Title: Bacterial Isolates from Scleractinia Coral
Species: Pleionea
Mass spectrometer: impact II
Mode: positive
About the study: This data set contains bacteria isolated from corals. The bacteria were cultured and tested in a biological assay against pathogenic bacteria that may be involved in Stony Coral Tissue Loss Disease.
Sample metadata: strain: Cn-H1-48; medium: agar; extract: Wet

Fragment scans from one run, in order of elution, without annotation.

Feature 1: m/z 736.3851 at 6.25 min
72.0803|8;188.0707|12;205.0969|20;306.1442|22;377.6817|5;736.3848|100

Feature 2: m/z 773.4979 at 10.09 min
84.0804|4;114.1280|5;201.1233|26;273.2529|5;283.1289|11;301.1396|16;398.2411|100;399.2441|22;473.3701|4;773.4987|15

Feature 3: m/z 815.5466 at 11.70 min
84.0804|14;102.0909|9;165.1020|8;184.0963|7;201.1231|100;283.1287|41;301.1391|70;315.3000|17;397.3067|5;501.2548|15;515.4170|13;815.5468|58

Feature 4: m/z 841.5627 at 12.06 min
84.0803|12;100.0388|5;102.0912|8;165.1019|7;184.0962|8;201.1232|100;202.1258|10;283.1286|45;301.1388|80;341.3162|21;401.2394|5;423.3221|6;501.2554|17;541.4315|14;841.5635|57

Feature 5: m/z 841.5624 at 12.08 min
84.0804|11;100.0388|4;102.0907|9;165.1019|8;184.0966|7;201.1228|100;283.1284|44;301.1390|82;341.3156|22;401.2394|6;423.3217|5;501.2549|18;541.4318|15;841.5629|58

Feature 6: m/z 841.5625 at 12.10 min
84.0803|11;102.0910|8;154.0858|5;165.1018|7;184.0962|7;201.1228|100;283.1284|45;301.1389|84;341.3160|20;401.2393|6;423.3210|6;501.2545|20;541.4316|17;841.5630|59

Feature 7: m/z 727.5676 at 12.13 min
84.0806|18;102.0909|15;165.1024|6;168.1020|30;183.1121|9;185.1283|45;201.1232|86;267.1341|19;283.1282|9;343.3329|20;385.2450|27;727.5682|100

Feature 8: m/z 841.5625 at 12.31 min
84.0803|15;102.0908|10;165.1016|7;201.1233|100;283.1285|43;301.1393|69;341.3167|17;401.2405|5;501.2559|15;541.4327|11;841.5637|61

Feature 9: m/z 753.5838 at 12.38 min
86.0964|21;102.0906|14;165.1021|7;168.1008|31;185.1278|41;201.1228|100;267.1337|22;283.1288|10;355.3305|5;369.3468|19;385.2430|25;451.3520|6;753.5836|92

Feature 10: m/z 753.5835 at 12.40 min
84.0802|22;102.0911|13;165.1014|7;168.1013|28;183.1129|8;185.1278|39;201.1226|90;267.1332|20;283.1297|9;369.3465|19;385.2439|28;451.3513|7;753.5824|100

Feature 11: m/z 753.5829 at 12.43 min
86.0958|19;102.0909|14;165.1028|6;168.1012|29;183.1124|10;185.1278|39;201.1228|97;267.1334|23;283.1288|9;285.1434|4;369.3472|20;385.2444|31;451.3538|7;753.5828|100

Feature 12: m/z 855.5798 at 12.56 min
84.0806|11;102.0912|10;165.1020|7;184.0961|8;201.1230|100;202.1266|10;283.1288|45;301.1395|83;355.3319|20;401.2394|6;437.3374|5;501.2559|16;555.4478|12;855.5785|59
